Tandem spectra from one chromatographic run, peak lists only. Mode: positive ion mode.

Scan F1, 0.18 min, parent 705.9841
115.041 9
274.955 11
322.899 8
360.898 9
438.979 10
539.030 9
579.048 11
602.030 9
613.968 9
622.016 15
633.291 8
644.010 100
645.016 13
705.982 12

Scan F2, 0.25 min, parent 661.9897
353.062 11
353.133 9
405.966 10
436.427 11
457.148 9
489.371 9
508.809 8
549.920 9
551.008 10
571.469 9
641.008 10
649.997 11
651.018 10
659.984 100

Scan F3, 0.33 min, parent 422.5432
129.969 42
168.003 37
227.989 37
230.916 36
246.850 51
303.089 55
306.944 36
308.141 37
343.908 40
353.960 42
377.017 100
377.114 41
378.952 48
393.970 39

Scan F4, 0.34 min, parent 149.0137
108.043 5
115.016 5
116.055 5
120.084 11
121.092 6
128.023 5
128.991 5
129.069 5
130.963 5
134.074 5
134.096 53
135.104 100
136.108 11
147.096 6

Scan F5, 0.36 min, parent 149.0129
79.896 3
106.064 5
107.075 4
110.031 5
110.971 4
120.079 14
128.984 4
130.012 4
132.003 14
132.963 4
134.096 30
135.032 3
135.104 100
136.106 11

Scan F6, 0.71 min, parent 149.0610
93.058 6
103.054 13
104.008 6
105.056 6
106.004 7
107.071 6
120.081 17
122.104 7
128.982 9
130.999 12
133.006 7
134.096 37
135.103 100
136.107 10

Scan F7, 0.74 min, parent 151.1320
100.018 7
107.048 7
115.056 8
116.058 5
120.082 21
124.075 6
128.014 8
132.002 14
134.096 36
135.104 100
136.109 14
137.114 7
148.114 6
151.133 28

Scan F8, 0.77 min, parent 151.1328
97.010 8
108.076 8
117.011 7
119.076 7
120.078 21
121.082 8
122.061 8
127.054 9
132.004 26
134.097 27
135.006 7
135.104 100
136.107 20
151.131 40

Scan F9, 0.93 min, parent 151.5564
100.038 5
104.010 5
110.008 6
110.973 5
120.080 6
122.017 6
122.094 6
128.027 7
132.009 6
133.000 5
134.098 32
135.104 100
136.109 6
150.014 7

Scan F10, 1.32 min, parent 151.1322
107.063 8
108.078 11
110.976 11
115.029 10
119.074 11
120.080 8
121.081 8
122.011 9
128.018 16
132.006 11
133.009 8
134.095 62
135.104 100
136.107 18

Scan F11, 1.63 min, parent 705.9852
326.029 15
348.410 15
363.705 14
454.051 14
490.371 14
516.500 14
528.437 17
580.879 17
602.036 15
609.882 14
610.930 14
644.015 100
645.012 16
646.012 14

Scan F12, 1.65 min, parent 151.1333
103.061 11
105.070 9
111.011 11
117.057 8
119.074 9
120.083 16
130.053 11
132.002 11
133.014 10
134.096 42
135.104 100
135.977 9
136.106 16
151.130 30

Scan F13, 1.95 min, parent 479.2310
219.118 13
253.086 15
271.094 17
281.078 14
282.081 15
283.103 100
284.108 16
287.115 14
289.107 27
299.088 20
317.100 13
318.099 15
456.552 11
477.205 16

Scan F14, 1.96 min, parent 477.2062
219.110 7
235.071 7
253.086 14
254.997 9
271.096 8
281.076 29
283.106 100
284.109 23
289.104 14
299.089 39
300.096 11
301.097 9
317.099 28
346.152 7

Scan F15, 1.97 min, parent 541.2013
253.995 4
283.105 100
284.108 12
289.105 5
299.071 16
300.074 5
317.080 29
335.089 19
336.094 5
345.075 20
346.075 4
346.168 5
347.090 5
363.084 29

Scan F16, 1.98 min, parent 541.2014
283.105 100
284.107 17
299.071 19
317.082 10
318.085 6
335.092 14
345.074 26
346.079 6
346.153 8
363.085 16

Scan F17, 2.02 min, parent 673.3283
261.121 21
280.096 17
281.080 62
299.090 100
303.048 15
307.108 19
314.045 14
317.098 47
410.153 30
477.199 63
478.206 29
495.209 60
496.214 45
575.138 15

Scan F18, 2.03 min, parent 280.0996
95.056 7
110.980 10
136.007 7
142.016 8
147.043 8
154.074 7
180.059 7
212.065 7
236.934 9
243.122 10
260.106 7
261.126 14
264.053 8
280.098 100

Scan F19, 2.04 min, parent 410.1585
130.972 15
254.094 12
261.123 28
279.102 12
280.096 100
281.096 32
297.815 15
299.071 17
300.067 14
317.086 25
318.087 16
335.087 52
339.211 12
347.063 13

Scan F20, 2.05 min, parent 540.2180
280.098 16
283.105 100
284.109 11
317.077 7
345.075 8
410.659 4

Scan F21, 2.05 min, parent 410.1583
155.080 18
240.062 7
261.125 12
280.096 100
299.069 16
302.099 9
317.080 17
318.080 7
335.092 10
336.095 7
341.227 7
362.078 6
369.049 6
392.077 6

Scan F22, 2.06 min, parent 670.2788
155.079 12
261.117 20
280.096 100
283.110 13
317.081 16
354.079 14
410.153 59
410.660 60
411.145 28
413.264 37
539.700 14
540.212 21
622.034 24
624.029 13

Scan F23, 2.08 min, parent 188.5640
97.967 16
107.049 57
117.933 33
146.052 17
150.042 32
154.045 17
159.044 57
159.115 16
163.939 27
168.049 100
168.997 14
171.060 14
177.054 95
180.053 14

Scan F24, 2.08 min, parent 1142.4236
283.106 14
317.078 15
362.066 42
380.074 100
381.071 17
472.516 14
552.021 12
559.201 12
622.181 73
622.584 12
623.180 26
668.551 12
719.653 12
882.286 15

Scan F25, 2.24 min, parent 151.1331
110.973 9
118.066 7
120.083 19
121.085 9
122.061 8
126.964 6
132.004 14
134.094 25
135.104 100
136.105 16
136.139 9
136.158 9
146.997 6
151.131 34

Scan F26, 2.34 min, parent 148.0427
90.977 8
104.008 7
106.004 16
118.062 11
120.078 7
130.008 14
132.003 10
134.095 33
135.104 100
148.039 19

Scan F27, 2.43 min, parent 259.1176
112.114 11
117.093 10
146.122 9
148.075 11
177.950 9
187.947 9
195.063 10
219.108 17
220.207 10
234.041 9
237.071 9
241.081 9
257.247 15
259.114 100

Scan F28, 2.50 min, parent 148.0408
106.015 5
118.064 13
119.033 12
120.080 9
124.008 8
132.003 5
134.014 12
134.095 53
135.104 100
136.039 10
145.121 6
148.038 42

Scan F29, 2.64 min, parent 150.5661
104.010 6
120.080 15
122.017 6
122.097 4
124.015 6
132.004 14
132.083 4
133.089 6
134.097 51
135.105 100
136.109 18
141.836 5
148.063 6
148.111 7

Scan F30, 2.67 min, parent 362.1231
125.070 16
153.101 14
163.071 15
181.096 100
229.102 21
237.056 18
243.073 16
248.071 25
255.065 19
256.067 13
257.078 85
258.078 20
267.048 27
285.052 21

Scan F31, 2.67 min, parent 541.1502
219.042 19
237.054 25
255.064 17
267.047 60
273.074 24
285.057 64
303.066 85
311.056 15
313.055 37
331.061 71
332.069 23
349.072 18
495.139 100
496.143 41

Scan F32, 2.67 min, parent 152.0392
102.049 8
106.063 14
110.975 9
128.039 12
132.003 7
134.097 41
135.104 67
136.108 25
137.042 8
137.114 8
149.118 8
150.014 11
150.127 100
152.039 12

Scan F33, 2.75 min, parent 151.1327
106.062 10
109.086 10
120.081 10
121.083 9
128.000 7
132.002 26
132.081 11
134.098 47
134.944 9
135.104 100
136.105 38
137.070 10
146.033 11
151.130 41

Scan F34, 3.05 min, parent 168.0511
104.051 34
109.064 46
114.053 46
115.055 99
116.064 36
125.991 40
128.986 57
134.074 36
139.123 39
148.009 44
154.070 43
155.070 39
159.046 43
168.048 100

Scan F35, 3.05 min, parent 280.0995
105.061 15
127.007 14
130.067 15
131.001 13
149.130 14
154.065 13
159.041 15
160.986 14
165.896 14
175.174 14
237.102 28
262.097 13
265.096 48
280.097 100

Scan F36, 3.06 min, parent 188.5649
100.952 17
119.033 14
120.080 23
134.997 15
144.070 14
145.046 14
150.038 34
153.069 14
159.044 24
168.049 100
170.095 25
171.101 19
177.054 85
187.060 18

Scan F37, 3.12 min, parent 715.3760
267.102 6
295.096 59
296.099 13
303.121 10
313.107 100
314.109 16
331.117 66
332.125 11
505.231 96
506.235 28
507.236 9
523.242 49
524.248 12
525.241 8

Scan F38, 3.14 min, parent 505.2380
234.063 8
249.089 26
267.098 58
285.109 16
286.111 14
295.095 49
296.100 13
303.122 9
313.105 100
314.104 38
315.148 10
331.116 70
332.124 13
477.243 9

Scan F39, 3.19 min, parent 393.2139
131.006 94
135.003 76
154.077 88
172.103 75
185.042 70
208.096 75
209.033 71
215.937 69
244.004 69
290.928 65
317.986 70
329.175 70
348.001 100
391.289 67

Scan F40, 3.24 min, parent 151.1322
93.070 8
107.075 7
109.072 7
120.080 11
121.848 9
124.992 7
128.987 7
132.002 8
133.089 7
134.096 48
135.002 6
135.104 100
136.109 22
139.029 8

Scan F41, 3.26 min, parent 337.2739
83.974 13
172.061 12
218.071 12
249.090 27
267.098 33
285.114 21
289.101 12
295.096 62
303.119 43
313.107 100
314.111 27
331.117 98
332.121 17
337.270 59

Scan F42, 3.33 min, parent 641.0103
211.136 48
218.910 48
219.992 57
220.930 69
233.123 65
238.947 60
357.131 79
370.147 58
383.015 47
431.168 62
434.135 52
506.159 48
542.136 60
549.265 100

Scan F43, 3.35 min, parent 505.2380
249.088 27
267.101 27
268.104 10
285.111 25
295.097 62
296.095 13
303.123 32
313.106 100
314.112 15
331.115 99
332.122 12
333.121 9
489.251 11
505.233 46

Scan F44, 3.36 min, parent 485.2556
162.029 16
183.144 9
211.145 17
233.126 10
235.102 10
247.117 15
273.128 17
291.130 10
293.127 13
352.158 19
370.169 10
465.239 11
483.153 11
483.254 100

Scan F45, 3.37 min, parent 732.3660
269.063 34
301.978 18
311.070 28
312.087 36
329.077 40
330.098 33
331.096 28
348.107 100
493.208 30
495.204 17
521.204 67
522.221 26
523.217 30
540.229 63

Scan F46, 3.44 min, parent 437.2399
95.050 75
141.959 80
184.971 78
211.145 83
224.952 100
231.028 78
239.067 76
249.088 82
289.128 80
350.971 79
418.025 96
419.029 88
427.034 79
428.036 78

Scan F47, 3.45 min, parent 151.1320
105.070 10
106.066 7
110.007 7
111.120 7
114.933 7
119.070 8
120.080 16
122.059 7
132.007 10
134.032 8
134.097 14
135.102 100
136.106 13
151.132 22

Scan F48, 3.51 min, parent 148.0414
104.045 12
106.007 13
110.975 20
120.084 14
121.930 10
124.015 13
130.085 16
131.054 14
131.998 13
132.083 12
134.094 52
134.937 11
135.103 100
135.824 10

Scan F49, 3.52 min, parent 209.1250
125.068 55
138.129 100
152.046 66
158.057 84
166.127 51
167.057 56
168.920 51
174.001 59
177.028 50
185.069 52
186.961 57
187.969 63
193.017 50
194.067 65

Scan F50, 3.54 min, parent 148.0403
106.003 11
106.064 10
117.027 13
119.074 11
120.083 11
124.015 18
131.960 11
132.005 27
134.094 31
135.104 100
136.107 14
139.060 11
146.072 13
148.040 12

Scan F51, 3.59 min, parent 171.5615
110.973 14
120.052 12
130.969 10
138.043 11
138.060 12
138.985 11
150.009 11
151.049 38
159.045 11
160.051 100
162.053 10
165.031 10
167.037 11
169.057 22

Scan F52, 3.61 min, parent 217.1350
128.955 62
128.989 58
130.997 63
143.038 76
148.005 86
149.014 81
169.894 59
174.992 54
177.015 100
187.121 65
191.131 67
194.000 65
194.941 83
215.128 64

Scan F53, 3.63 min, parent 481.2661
131.985 9
141.140 8
221.121 8
239.009 8
257.992 8
283.070 8
287.078 8
317.061 7
332.054 7
364.078 8
408.183 9
414.954 8
452.542 10
481.259 100

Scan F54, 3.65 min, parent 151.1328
107.083 10
115.957 7
117.074 9
119.068 11
120.080 26
122.017 9
132.002 9
132.019 11
133.091 8
134.096 52
134.962 7
135.104 100
136.109 18
151.131 40

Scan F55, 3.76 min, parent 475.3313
207.055 58
216.025 50
231.088 65
233.088 100
234.111 52
246.132 48
246.935 50
267.111 95
285.095 65
450.876 50
452.548 49
453.045 62
455.982 61
456.050 52

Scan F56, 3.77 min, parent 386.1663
120.080 4
201.136 3
245.127 7
264.101 100
265.102 3
283.075 12
284.077 4
299.047 3
301.083 13
317.060 4
319.095 13
345.052 4

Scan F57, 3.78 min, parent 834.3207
299.047 52
301.080 25
317.057 74
318.061 19
345.053 91
346.067 67
364.083 86
365.081 22
543.171 35
545.176 18
589.168 22
590.189 100
591.192 26
592.199 18

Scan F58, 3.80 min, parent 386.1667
227.121 5
228.082 5
245.125 8
264.100 100
265.102 10
283.072 9
284.079 5
299.046 9
301.085 24
315.063 4
317.059 9
319.096 10
345.048 17
346.068 5

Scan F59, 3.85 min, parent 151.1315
104.055 5
105.034 7
107.082 5
110.977 6
115.052 5
117.072 7
120.080 14
132.005 13
133.089 7
134.098 49
135.104 100
136.107 11
148.118 6
151.130 6

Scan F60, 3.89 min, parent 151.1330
106.077 7
110.038 7
118.060 9
120.078 7
122.099 6
129.985 8
132.003 13
134.095 33
134.879 7
135.104 100
136.107 6
137.012 9
148.104 8
151.131 47

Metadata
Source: Fusobacterium nucleatum
Instrument: maXis
This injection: material: biofilm extract
Project: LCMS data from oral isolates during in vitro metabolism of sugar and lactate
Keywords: oral bacteria
Accession: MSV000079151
